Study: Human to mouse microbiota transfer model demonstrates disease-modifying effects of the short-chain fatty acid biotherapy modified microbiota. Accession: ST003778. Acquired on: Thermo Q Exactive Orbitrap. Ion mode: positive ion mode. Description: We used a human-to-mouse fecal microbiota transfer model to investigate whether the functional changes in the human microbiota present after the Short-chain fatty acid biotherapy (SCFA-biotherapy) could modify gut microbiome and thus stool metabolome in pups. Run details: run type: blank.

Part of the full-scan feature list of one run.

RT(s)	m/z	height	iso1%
561	228.0870	8.8e4	-
561	616.4276	8.1e4	-
562	212.1122	2.2e5	-
562	212.1400	1.4e5	-
562	195.0660	9.3e4	-
562	219.1750	8.8e4	-
562	237.1349	8.4e4	-
562	155.1070	7.4e4	-
563	127.0869	1.4e5	-
563	352.8765	1.1e5	-
563	232.1294	9.9e4	-
563	142.1114	8.1e4	-
564	398.8729	1.2e5	-
564	414.8508	9.4e4	-
564	252.1589	8.9e4	-
564	221.1175	8.9e4	-
564	120.0658	8.6e4	-
564	214.1293	7.4e4	-
565	202.1303	1.2e5	-
565	354.1812	1.1e5	-
565	384.2211	1.0e5	-
565	215.1038	8.5e4	-
565	228.2325	8.1e4	-
566	95.0605	2.5e5	-
566	212.0619	2.1e5	-
566	340.1909	1.8e5	-
566	215.1758	9.3e4	-
566	117.0660	9.0e4	-
566	190.0503	8.9e4	-
567	453.2781	1.5e5	-
567	250.1898	8.0e4	-
568	101.1075	2.3e5	-
568	227.1393	1.4e5	-
568	340.3159	1.4e5	-
568	200.0927	1.3e5	-
568	320.1719	1.2e5	-
568	411.1562	1.1e5	-
568	141.0662	1.0e5	-
568	157.1088	9.7e4	-
568	168.0686	8.0e4	-
569	227.1524	1.2e5	-
569	179.1072	1.1e5	-
569	224.0918	9.1e4	-
569	340.0428	8.2e4	-
569	275.1746	8.0e4	-
570	357.2830	8.5e4	-
570	168.0769	8.4e4	-
570	226.1917	8.3e4	-
570	236.1288	7.5e4	-
570	212.0789	1.9e5	-
570	168.1248	1.0e5	-
570	252.1094	8.7e4	-
570	216.1242	8.2e4	-
570	258.1448	7.7e4	-
571	340.2263	2.2e5	-
571	140.0709	9.2e4	-
571	332.1870	9.0e4	-
572	260.1508	8.7e4	-
572	211.1084	8.5e4	-
572	564.8356	8.2e4	-
572	192.1296	7.5e4	-
573	431.1835	9.2e4	-
573	182.1660	7.4e4	-
574	103.1231	7.5e4	-
575	297.2427	8.1e4	-
575	209.1026	7.8e4	-
576	198.1133	1.0e5	-
576	326.2807	9.8e4	-
576	144.1022	9.2e4	-
576	199.1086	8.8e4	-
576	131.0817	8.4e4	-
576	125.1075	8.2e4	-
576	156.1388	7.9e4	-
577	212.1123	2.4e5	-
577	212.1232	1.7e5	-
577	142.0979	8.0e4	-
577	265.1779	7.6e4	-
578	142.0503	1.6e5	-
578	212.1764	1.2e5	-
578	210.1240	1.1e5	-
578	679.5723	9.1e4	-
578	196.0973	8.5e4	-
578	266.1246	8.4e4	-
579	302.5658	1.4e5	-
579	195.0883	9.1e4	-
579	142.1114	8.8e4	-
579	293.1614	8.7e4	-
579	195.1140	8.4e4	-
579	279.2321	8.0e4	-
580	206.1549	1.4e5	-
580	285.2417	1.3e5	-
580	113.0904	1.2e5	-
580	226.1080	1.1e5	-
580	227.1524	9.8e4	-
580	211.1084	8.7e4	-
580	228.2326	8.5e4	-
580	271.2275	7.7e4	-
581	211.1554	1.0e5	-
581	154.0977	9.2e4	-
581	158.1180	9.2e4	-
581	239.1180	8.9e4	-
581	636.7875	8.7e4	-
581	494.2856	8.4e4	-
581	195.0661	7.7e4	-
581	128.1073	7.4e4	-
582	226.1301	9.0e4	-
582	509.2777	8.6e4	-
582	480.8530	8.2e4	-
582	357.1443	7.7e4	-
583	212.0682	1.5e5	-
583	340.2040	1.3e5	-
583	319.8959	1.0e5	-
584	486.8354	8.2e4	-
584	253.1798	8.1e4	-
584	648.8177	8.0e4	-
585	157.1088	1.2e5	-
585	454.3817	9.3e4	-
585	166.0970	8.8e4	-
585	542.8561	8.4e4	-
585	133.0650	7.8e4	-
585	237.1800	7.6e4	-
585	320.1712	7.5e4	-
586	229.1383	1.1e5	-
586	316.2851	8.9e4	-
586	676.8115	8.8e4	-
586	431.1818	8.3e4	-
587	212.1225	1.6e5	-
587	189.1240	7.9e4	-
588	198.1355	1.5e5	-
588	252.1594	1.1e5	-
588	212.0158	8.5e4	-
588	200.1052	7.7e4	-
588	493.2820	2.0e5	-
588	453.2782	1.5e5	-
588	256.1393	1.4e5	-
588	342.2659	1.4e5	-
588	106.0864	1.1e5	-
588	244.1911	9.8e4	-
588	168.0768	8.7e4	-
588	636.7885	8.3e4	-
588	171.1244	8.1e4	-
589	120.1021	1.0e5	-
589	297.2427	9.1e4	-
589	252.1092	8.9e4	-
589	199.1196	8.4e4	-
590	452.3581	1.4e5	-
590	89.1075	1.2e5	-
590	348.2574	9.9e4	-
590	103.1231	9.8e4	-
590	141.0661	8.2e4	-
591	524.8121	8.2e4	-
591	172.0874	7.7e4	-
592	161.0969	2.3e5	-
592	212.0677	1.7e5	-
592	168.0681	1.1e5	-
592	113.0904	9.9e4	-
592	253.1550	9.8e4	-
592	255.2183	9.2e4	-
592	640.8319	8.4e4	-
593	210.1970	1.6e5	-
593	413.7914	1.2e5	-
593	372.3102	9.1e4	-
594	155.1070	8.8e4	-
594	195.1139	8.6e4	-
595	340.1922	1.4e5	-
595	198.1858	1.3e5	-
595	340.3383	9.3e4	-
595	210.0878	9.1e4	-
595	123.0449	9.0e4	-
595	196.0974	8.7e4	-
595	259.1674	8.5e4	-
596	182.1543	1.3e5	-
596	151.6259	1.1e5	-
596	212.0135	1.1e5	-
596	592.8293	1.1e5	-
596	187.0871	9.3e4	-
596	279.2318	8.5e4	-
596	100.1091	8.2e4	-
596	224.1026	8.0e4	-
596	179.1074	7.9e4	-
597	272.1128	1.0e5	-
597	146.9866	8.5e4	-
598	350.2675	1.9e5	-
598	163.1332	1.1e5	-
598	127.0869	1.0e5	-
598	307.2132	9.9e4	-
598	187.1273	8.8e4	-
598	356.8565	8.0e4	-
598	176.0922	7.8e4	-
599	340.2043	1.5e5	-
599	167.0820	1.2e5	-
599	215.1757	9.5e4	-
599	232.1294	9.3e4	-
599	968.7769	8.9e4	-
599	393.3127	7.5e4	-
599	256.1179	7.5e4	-
599	601.8465	7.4e4	-
600	294.2187	1.1e5	-
601	212.0167	8.3e4	-
601	130.9581	7.6e4	-
